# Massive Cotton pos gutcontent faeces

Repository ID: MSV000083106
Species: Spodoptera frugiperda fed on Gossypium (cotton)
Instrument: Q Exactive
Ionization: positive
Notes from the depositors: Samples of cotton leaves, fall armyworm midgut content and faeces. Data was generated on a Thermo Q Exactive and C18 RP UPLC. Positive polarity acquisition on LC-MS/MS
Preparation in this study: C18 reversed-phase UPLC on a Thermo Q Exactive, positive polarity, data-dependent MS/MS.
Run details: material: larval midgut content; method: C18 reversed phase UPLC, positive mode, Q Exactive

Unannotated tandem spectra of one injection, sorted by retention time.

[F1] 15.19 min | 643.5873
171.0140  1.00
153.0035  0.44
391.3058  0.35
643.5877  0.34
155.0191  0.22
137.0086  0.20
194.0303  0.08
121.0139  0.06
389.2896  0.04
178.0356  0.03

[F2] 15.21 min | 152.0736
88.0048  1.00
111.0206  0.71
78.9995  0.24
115.9644  0.14
97.0100  0.11
138.9801  0.10
133.9748  0.09
100.0143  0.08
69.9941  0.04
91.0091  0.04

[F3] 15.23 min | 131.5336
88.0049  1.00
78.9996  0.31
115.9645  0.16
97.0101  0.08
111.0206  0.08
116.9722  0.06
94.8648  0.03
56.0756  0.02

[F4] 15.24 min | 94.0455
71.0298  1.00
62.0245  0.45
94.0456  0.05
82.0145  0.04
80.0352  0.03
53.0193  0.02

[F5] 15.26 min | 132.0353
88.0048  1.00
89.0025  0.60
78.9996  0.20
79.9973  0.14
115.9644  0.13
97.0100  0.09
117.9597  0.09
111.0207  0.08
116.9722  0.06
98.0077  0.05

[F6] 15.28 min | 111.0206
88.0049  1.00
78.9996  0.33
70.0658  0.24
97.0101  0.07
77.9992  0.04
80.0900  0.03

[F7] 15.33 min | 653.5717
653.5721  1.00
185.0298  0.34
167.0191  0.18
171.0139  0.11
169.0348  0.11
153.0037  0.07
151.0242  0.05
137.0086  0.05
566.2527  0.04
155.0193  0.03

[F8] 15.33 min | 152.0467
88.0048  1.00
111.0206  0.73
78.9996  0.25
115.9644  0.13
97.0101  0.12
138.9801  0.09
133.9748  0.09
100.0144  0.08
69.9942  0.04
116.9722  0.04

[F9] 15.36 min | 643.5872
171.0141  1.00
153.0036  0.49
643.5878  0.33
391.3062  0.31
155.0193  0.23
137.0087  0.22
194.0303  0.09
121.0138  0.05
414.3221  0.04
601.2656  0.04

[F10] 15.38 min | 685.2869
653.2609  1.00
220.2063  0.15
171.0138  0.12
542.5303  0.11
253.1328  0.11
579.2234  0.10
603.2241  0.08
635.2516  0.08
153.0033  0.08
234.2214  0.08

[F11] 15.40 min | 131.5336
88.0048  1.00
78.9995  0.30
115.9645  0.19
97.0101  0.07
116.9720  0.06
111.0209  0.05
120.9218  0.03
69.0544  0.03

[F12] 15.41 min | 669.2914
173.0109  1.00
637.2657  0.93
646.5912  0.60
155.0004  0.51
171.0140  0.36
394.3063  0.27
606.2487  0.27
157.0161  0.26
172.0133  0.25
393.3051  0.25

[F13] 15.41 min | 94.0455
71.0298  1.00
62.0245  0.26
94.0455  0.03
67.0549  0.02

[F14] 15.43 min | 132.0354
88.0048  1.00
89.0025  0.80
78.9995  0.23
115.9645  0.14
79.9974  0.11
97.0101  0.10
98.0078  0.09
111.0207  0.08
117.9598  0.08
112.0183  0.08

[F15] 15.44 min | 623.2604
538.2570  1.00
607.2527  0.75
565.2435  0.66
487.2131  0.54
521.2549  0.50
493.2586  0.48
537.2472  0.48
547.2316  0.46
451.2122  0.45
579.2580  0.43

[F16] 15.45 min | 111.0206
88.0048  1.00
78.9997  0.42
70.0657  0.34
106.9953  0.06
61.9345  0.06
76.8768  0.05

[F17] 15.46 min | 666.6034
171.0139  1.00
153.0035  0.46
391.3058  0.31
643.5875  0.26
155.0191  0.23
137.0085  0.21
194.0301  0.08
121.0138  0.05
414.3216  0.04
389.2902  0.04

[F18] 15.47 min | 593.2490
549.2497  1.00
567.2604  0.58
477.2647  0.25
476.2212  0.19
551.2651  0.16
577.2435  0.14
521.2544  0.11
503.2447  0.10
448.2252  0.07
531.2397  0.06

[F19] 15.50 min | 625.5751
538.2587  1.00
565.2437  0.88
607.2538  0.50
521.2553  0.48
503.2436  0.44
465.2278  0.41
451.2137  0.38
566.2498  0.37
493.2582  0.32
547.2330  0.32

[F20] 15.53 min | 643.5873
171.0140  1.00
153.0036  0.43
643.5874  0.32
391.3061  0.29
155.0192  0.23
137.0086  0.14
194.0300  0.09
414.3227  0.05
178.0350  0.04
407.3014  0.03

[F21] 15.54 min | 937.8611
937.8618  1.00
229.0016  0.97
214.9858  0.46
213.0066  0.37
197.0117  0.29
210.9908  0.18
194.9961  0.16
198.9909  0.15
196.9753  0.10
247.0122  0.09

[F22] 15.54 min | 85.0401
68.0502  1.00
58.0658  0.92
85.0403  0.78
58.0294  0.22
73.0284  0.08

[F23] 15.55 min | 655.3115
552.2733  1.00
623.2866  0.99
655.3153  0.62
591.2603  0.60
550.2578  0.56
479.2440  0.31
568.2588  0.20
465.2282  0.19
531.2390  0.17
491.2437  0.16

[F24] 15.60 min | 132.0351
88.0048  1.00
89.0025  0.72
78.9996  0.23
79.9973  0.18
97.0100  0.16
115.9645  0.16
111.0204  0.14
98.0078  0.14
100.0145  0.10
117.9598  0.10

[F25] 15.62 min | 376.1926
335.1667  1.00
333.1509  0.19
376.1933  0.12
331.1350  0.06
237.0575  0.03
255.0677  0.02

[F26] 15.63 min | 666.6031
171.0139  1.00
153.0035  0.79
391.3058  0.43
137.0085  0.39
643.5873  0.35
155.0191  0.25
121.0138  0.08
194.0300  0.06
389.2899  0.05
414.3217  0.04

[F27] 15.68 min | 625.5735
538.2578  1.00
565.2445  0.61
493.2595  0.44
521.2533  0.43
465.2268  0.40
451.2134  0.34
503.2448  0.32
607.2571  0.27
566.2453  0.24
581.2755  0.23

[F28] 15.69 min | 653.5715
653.5719  1.00
185.0298  0.32
167.0191  0.16
169.0347  0.12
171.0140  0.10
153.0036  0.08
151.0243  0.04
137.0085  0.04
155.0193  0.03
419.3008  0.02

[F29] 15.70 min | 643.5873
171.0140  1.00
153.0035  0.42
391.3058  0.33
643.5874  0.32
155.0191  0.20
137.0086  0.15
194.0301  0.09
414.3221  0.05
178.0348  0.04
389.2890  0.04

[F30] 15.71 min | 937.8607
937.8618  1.00
229.0016  0.82
214.9858  0.39
213.0066  0.33
197.0117  0.23
210.9909  0.15
198.9909  0.14
194.9961  0.13
196.9753  0.08
247.0120  0.08

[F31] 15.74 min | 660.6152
171.0141  1.00
643.5880  0.78
153.0033  0.57
391.3056  0.27
155.0191  0.23
137.0086  0.21
382.2646  0.18
381.2619  0.14
194.0305  0.08
318.8874  0.07

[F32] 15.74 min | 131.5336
88.0048  1.00
78.9995  0.28
115.9645  0.16
97.0100  0.09
111.0207  0.08
98.9620  0.05
116.9721  0.05
67.9518  0.04
100.0142  0.04

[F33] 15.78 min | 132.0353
88.0048  1.00
89.0025  0.71
78.9995  0.22
115.9643  0.16
79.9973  0.15
111.0206  0.14
97.0100  0.13
112.0184  0.08
98.0079  0.07
117.9598  0.07

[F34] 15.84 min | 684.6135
171.0140  1.00
153.0035  0.48
643.5876  0.37
684.6169  0.36
391.3058  0.35
137.0086  0.22
155.0191  0.21
194.0299  0.09
625.5789  0.06
666.6028  0.05

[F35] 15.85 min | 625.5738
538.2578  1.00
565.2448  0.62
521.2552  0.42
493.2599  0.39
451.2129  0.36
465.2287  0.35
503.2446  0.30
523.2344  0.24
607.2556  0.23
537.2502  0.21

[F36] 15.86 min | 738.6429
209.0480  1.00
461.3297  0.26
715.6271  0.20
193.0532  0.07
73.0475  0.04
211.0634  0.03
463.3466  0.03
697.6124  0.02
91.0579  0.02

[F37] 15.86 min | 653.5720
653.5721  1.00
185.0298  0.35
167.0190  0.21
579.2238  0.14
169.0348  0.13
171.0140  0.12
517.2241  0.08
153.0035  0.08
535.2339  0.07
137.0085  0.06

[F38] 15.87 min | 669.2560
173.0109  1.00
646.5901  0.55
155.0004  0.50
171.0139  0.45
669.2550  0.30
172.0131  0.30
393.3050  0.24
157.0160  0.24
139.0055  0.21
153.0036  0.20

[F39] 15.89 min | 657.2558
285.1234  1.00
657.2557  0.58
639.2447  0.40
405.3204  0.27
553.2456  0.26
552.2344  0.24
313.1180  0.22
570.2434  0.21
537.2501  0.19
565.2454  0.18

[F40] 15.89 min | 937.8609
229.0016  1.00
937.8620  0.99
214.9859  0.46
213.0066  0.39
197.0117  0.27
210.9909  0.20
194.9961  0.17
198.9910  0.16
196.9754  0.11
247.0121  0.09

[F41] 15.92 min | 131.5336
88.0048  1.00
78.9996  0.30
115.9645  0.21
97.0099  0.09
111.0207  0.08
116.9723  0.05
100.0104  0.03

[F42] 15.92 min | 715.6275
209.0481  1.00
461.3299  0.22
715.6275  0.18
193.0533  0.09
73.0474  0.03
184.0735  0.03
216.9524  0.03
211.0632  0.02
697.6166  0.02
225.0428  0.02

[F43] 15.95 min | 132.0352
88.0049  1.00
89.0026  0.60
111.0206  0.24
97.0100  0.17
115.9644  0.16
78.9996  0.16
79.9973  0.14
112.0183  0.11
116.9722  0.11
100.0144  0.09

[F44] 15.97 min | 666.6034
171.0140  1.00
153.0035  0.89
137.0086  0.44
391.3059  0.36
643.5876  0.29
155.0192  0.26
121.0139  0.11
194.0301  0.06
389.2901  0.04
178.0353  0.04

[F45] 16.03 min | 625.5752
538.2576  1.00
565.2449  0.55
493.2597  0.40
521.2546  0.39
465.2291  0.29
451.2121  0.28
607.2565  0.27
523.2344  0.25
503.2462  0.24
537.2501  0.24

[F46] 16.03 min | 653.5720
653.5721  1.00
185.0299  0.32
635.2505  0.27
549.2503  0.19
167.0191  0.17
517.2239  0.14
171.0141  0.12
566.2527  0.11
169.0348  0.10
575.2294  0.08

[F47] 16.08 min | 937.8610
937.8620  1.00
229.0016  0.94
214.9859  0.45
213.0066  0.35
197.0117  0.25
210.9909  0.17
198.9910  0.15
194.9962  0.14
196.9755  0.10
247.0121  0.09

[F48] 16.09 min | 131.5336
88.0048  1.00
78.9997  0.26
115.9644  0.14
97.0100  0.10
111.0208  0.09
82.0530  0.05
89.8692  0.05
104.9665  0.04
91.0655  0.04

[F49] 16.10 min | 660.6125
171.0141  1.00
643.5882  0.85
153.0037  0.52
391.3063  0.32
137.0087  0.25
155.0193  0.20
194.0300  0.08
121.0140  0.07
414.3218  0.06
162.0402  0.05

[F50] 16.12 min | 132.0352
88.0049  1.00
89.0026  0.69
78.9996  0.16
97.0101  0.16
79.9973  0.14
111.0207  0.13
115.9645  0.13
112.0184  0.12
117.9600  0.09
98.0078  0.09

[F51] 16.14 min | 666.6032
171.0139  1.00
153.0034  0.54
391.3057  0.31
643.5872  0.28
155.0191  0.23
137.0086  0.23
194.0301  0.08
121.0138  0.04
178.0350  0.04
389.2899  0.04

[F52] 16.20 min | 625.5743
607.2552  1.00
538.2564  0.80
566.2507  0.51
565.2419  0.39
547.2322  0.34
492.2121  0.33
493.2199  0.30
216.2313  0.29
493.2604  0.28
520.2417  0.28

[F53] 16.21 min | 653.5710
653.5721  1.00
185.0298  0.31
167.0191  0.19
169.0347  0.13
171.0141  0.11
153.0035  0.08
151.0241  0.05
137.0087  0.04
155.0193  0.04
419.3014  0.03

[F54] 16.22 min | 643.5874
171.0141  1.00
153.0036  0.49
643.5874  0.44
391.3062  0.37
137.0085  0.22
155.0192  0.21
194.0300  0.10
121.0138  0.06
414.3220  0.05
178.0350  0.05

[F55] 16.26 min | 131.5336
88.0048  1.00
78.9996  0.25
115.9644  0.20
111.0207  0.08
97.0100  0.08
116.9721  0.05
91.0092  0.03
57.9896  0.03
61.0145  0.02

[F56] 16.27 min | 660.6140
171.0140  1.00
643.5875  0.80
153.0035  0.49
391.3062  0.36
137.0086  0.24
155.0191  0.20
194.0300  0.08
121.0138  0.07
625.5770  0.06
389.2901  0.06

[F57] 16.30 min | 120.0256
93.0453  1.00
96.9957  0.66
79.0296  0.65
79.0027  0.34

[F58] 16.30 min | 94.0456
71.0298  1.00
62.0245  0.32
67.0550  0.23
66.0347  0.09
54.0527  0.07

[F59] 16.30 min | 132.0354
88.0048  1.00
89.0025  0.64
78.9996  0.33
97.0101  0.18
115.9644  0.18
79.9973  0.16
98.0077  0.13
112.0183  0.12
111.0205  0.10
117.9596  0.07

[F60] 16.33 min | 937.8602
937.8617  1.00
229.0015  0.96
214.9858  0.48
213.0065  0.40
197.0117  0.26
210.9909  0.20
194.9961  0.17
198.9909  0.16
196.9754  0.11
247.0120  0.09

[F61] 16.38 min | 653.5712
653.5720  1.00
185.0298  0.34
167.0190  0.19
169.0347  0.12
171.0140  0.11
153.0036  0.08
151.0242  0.05
137.0085  0.04
155.0191  0.03
419.3012  0.02

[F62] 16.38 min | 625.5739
593.2390  1.00
592.2689  0.81
519.2381  0.77
535.2324  0.68
608.2627  0.66
565.2440  0.55
549.2478  0.42
171.0137  0.37
607.2540  0.34
538.2559  0.33

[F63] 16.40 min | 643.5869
171.0140  1.00
153.0036  0.50
643.5875  0.37
391.3060  0.34
137.0086  0.24
155.0192  0.23
194.0301  0.07
121.0138  0.07
414.3214  0.05
178.0349  0.05

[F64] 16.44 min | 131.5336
88.0048  1.00
78.9995  0.34
115.9642  0.22
111.0207  0.09
97.0101  0.08
69.9944  0.07
91.0090  0.05
116.9718  0.05
124.8743  0.04
75.0682  0.04

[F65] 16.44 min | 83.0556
57.0535  1.00
56.0502  0.81

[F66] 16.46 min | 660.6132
171.0140  1.00
643.5873  0.92
153.0035  0.61
391.3058  0.43
137.0085  0.26
155.0192  0.23
194.0299  0.10
625.5815  0.08
178.0350  0.07
414.3210  0.04

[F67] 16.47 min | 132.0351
88.0048  1.00
89.0025  0.61
115.9645  0.18
78.9995  0.17
79.9973  0.16
111.0206  0.11
117.9598  0.10
97.0101  0.10
98.0078  0.07
112.0183  0.06

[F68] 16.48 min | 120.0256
93.0453  1.00
79.0296  0.74
96.0118  0.46
96.9957  0.34
59.0612  0.34
52.0188  0.34
63.0881  0.28
59.9633  0.27

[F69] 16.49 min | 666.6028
171.0139  1.00
153.0035  0.77
391.3058  0.38
137.0085  0.34
643.5874  0.33
155.0191  0.26
121.0138  0.07
194.0300  0.06
178.0350  0.05
389.2903  0.04

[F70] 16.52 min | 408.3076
81.0192  1.00
250.1779  0.90
266.1728  0.34
221.1750  0.32
94.0269  0.25
178.1204  0.14
136.0734  0.13
206.1516  0.13
164.1049  0.12
248.1625  0.12

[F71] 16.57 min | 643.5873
171.0141  1.00
153.0035  0.43
643.5881  0.36
391.3060  0.31
155.0193  0.21
137.0087  0.21
194.0300  0.09
121.0138  0.06
414.3227  0.04
178.0354  0.04

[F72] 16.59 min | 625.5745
533.2462  1.00
593.2703  0.92
561.2394  0.50
551.2568  0.45
517.2500  0.32
487.2419  0.31
592.2653  0.23
216.0444  0.22
565.2393  0.18
171.0141  0.18

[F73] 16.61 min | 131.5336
88.0048  1.00
78.9996  0.31
115.9645  0.18
111.0208  0.08
97.0100  0.05
100.0145  0.04
116.9720  0.04
52.0808  0.03
129.9188  0.03
87.1153  0.03

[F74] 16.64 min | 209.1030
192.0687  1.00
173.0742  0.58
72.0451  0.56
120.0478  0.26
191.0847  0.25
138.0582  0.23
164.0738  0.08
96.9957  0.08
163.0979  0.07
181.1004  0.06

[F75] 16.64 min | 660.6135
171.0141  1.00
643.5876  0.67
153.0035  0.46
391.3055  0.38
137.0086  0.26
155.0192  0.21
194.0300  0.10
625.5800  0.06
121.0141  0.05
407.3006  0.04

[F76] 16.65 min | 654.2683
595.2552  1.00
185.0298  0.54
519.2398  0.44
167.0191  0.36
521.2185  0.34
171.0142  0.18
169.0349  0.18
491.2444  0.18
567.2599  0.16
654.2686  0.16

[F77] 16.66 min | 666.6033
171.0140  1.00
153.0035  0.71
391.3058  0.45
643.5875  0.39
137.0086  0.31
155.0191  0.27
194.0300  0.07
121.0138  0.06
389.2899  0.05
414.3218  0.05

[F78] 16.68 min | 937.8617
937.8615  1.00
229.0015  0.90
214.9858  0.43
213.0065  0.36
197.0116  0.24
210.9908  0.17
194.9960  0.15
198.9909  0.14
196.9753  0.11
247.0119  0.09

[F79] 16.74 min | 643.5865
171.0139  1.00
153.0035  0.45
643.5875  0.34
391.3058  0.33
155.0191  0.21
137.0085  0.20
194.0300  0.08
121.0137  0.06
414.3210  0.06
625.5769  0.04

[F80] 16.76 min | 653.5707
653.5721  1.00
185.0298  0.34
167.0191  0.16
169.0347  0.11
171.0141  0.09
153.0036  0.08
151.0242  0.05
137.0085  0.04
155.0192  0.03
419.3014  0.02

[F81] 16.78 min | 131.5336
88.0048  1.00
78.9996  0.30
115.9646  0.18
97.0103  0.08
111.0208  0.05
106.0844  0.04
103.9383  0.04

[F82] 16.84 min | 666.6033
171.0140  1.00
153.0035  0.83
391.3058  0.49
643.5875  0.43
137.0086  0.42
155.0192  0.26
121.0138  0.09
194.0301  0.07
389.2904  0.06
178.0350  0.05

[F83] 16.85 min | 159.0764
71.0610  1.00
113.0712  0.45
117.9596  0.22
132.0559  0.18
118.0402  0.17
87.0558  0.14
72.0451  0.12
88.0591  0.08
117.0661  0.06
76.9335  0.05

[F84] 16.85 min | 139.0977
139.0980  1.00
122.0716  0.27
97.0765  0.22
96.0814  0.15
98.0718  0.11
122.0967  0.09
94.0656  0.09
70.0658  0.08
112.0873  0.07
96.0562  0.07

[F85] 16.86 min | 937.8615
937.8615  1.00
229.0015  0.87
214.9857  0.44
213.0065  0.34
197.0116  0.23
210.9909  0.17
198.9909  0.15
194.9961  0.15
196.9753  0.10
247.0120  0.07

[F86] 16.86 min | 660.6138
171.0140  1.00
643.5877  0.65
153.0035  0.51
391.3057  0.33
137.0086  0.27
155.0191  0.20
194.0298  0.10
625.5778  0.08
121.0138  0.08
389.2910  0.04

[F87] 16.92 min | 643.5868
171.0140  1.00
153.0035  0.45
643.5876  0.40
391.3061  0.29
155.0193  0.22
137.0086  0.17
194.0302  0.07
414.3223  0.06
121.0139  0.05
178.0354  0.05

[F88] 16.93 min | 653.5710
653.5719  1.00
185.0297  0.34
167.0191  0.19
169.0347  0.12
171.0141  0.12
153.0034  0.08
151.0243  0.05
137.0085  0.04
155.0192  0.03
401.2907  0.02

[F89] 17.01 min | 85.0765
85.0766  1.00
68.0502  0.11
58.0658  0.11
63.9410  0.02

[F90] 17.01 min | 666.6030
171.0140  1.00
153.0035  0.67
391.3058  0.37
643.5874  0.32
155.0191  0.27
137.0085  0.27
194.0300  0.07
121.0138  0.05
178.0350  0.05
389.2898  0.04

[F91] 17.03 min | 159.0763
71.0611  1.00
113.0714  0.36
118.0402  0.20
66.0345  0.15
132.0559  0.14
72.0450  0.09
87.0558  0.08
117.9599  0.07
117.0661  0.04
88.0591  0.04

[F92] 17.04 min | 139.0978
139.0979  1.00
122.0716  0.37
97.0766  0.18
96.0811  0.15
98.0718  0.13
122.0966  0.11
96.0560  0.10
56.0502  0.09
97.0640  0.09
94.0656  0.09

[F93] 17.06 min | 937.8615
229.0015  1.00
937.8616  0.99
214.9857  0.48
213.0065  0.38
197.0117  0.25
210.9909  0.16
194.9961  0.15
198.9908  0.15
247.0121  0.10
196.9753  0.09

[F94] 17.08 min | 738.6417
209.0480  1.00
461.3298  0.25
715.6273  0.20
193.0533  0.07
211.0637  0.03
73.0474  0.03
463.3439  0.02

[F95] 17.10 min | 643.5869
171.0140  1.00
153.0035  0.50
643.5875  0.36
391.3061  0.34
155.0192  0.25
137.0087  0.21
194.0299  0.11
121.0139  0.06
625.5809  0.04
414.3213  0.04

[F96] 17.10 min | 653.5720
653.5721  1.00
185.0298  0.31
167.0191  0.18
169.0347  0.12
171.0140  0.10
153.0034  0.07
575.2662  0.06
635.2868  0.05
151.0243  0.04
137.0087  0.04

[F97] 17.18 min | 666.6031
171.0139  1.00
153.0034  0.62
391.3058  0.37
643.5873  0.32
137.0085  0.28
155.0191  0.23
194.0300  0.07
121.0138  0.05
178.0350  0.04
389.2902  0.04

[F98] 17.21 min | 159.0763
71.0611  1.00
113.0714  0.34
118.0403  0.19
132.0559  0.17
72.0450  0.12
66.0345  0.09
87.0558  0.06
117.9597  0.05
136.0506  0.05
88.0591  0.05

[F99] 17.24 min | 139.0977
139.0980  1.00
122.0717  0.28
97.0765  0.21
96.0812  0.16
98.0717  0.12
97.0641  0.10
94.0657  0.10
122.0968  0.09
56.0502  0.08
96.0561  0.08

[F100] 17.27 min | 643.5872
171.0140  1.00
153.0036  0.56
643.5873  0.44
391.3062  0.33
155.0192  0.25
137.0086  0.20
194.0299  0.10
414.3208  0.07
178.0350  0.06
389.2890  0.04
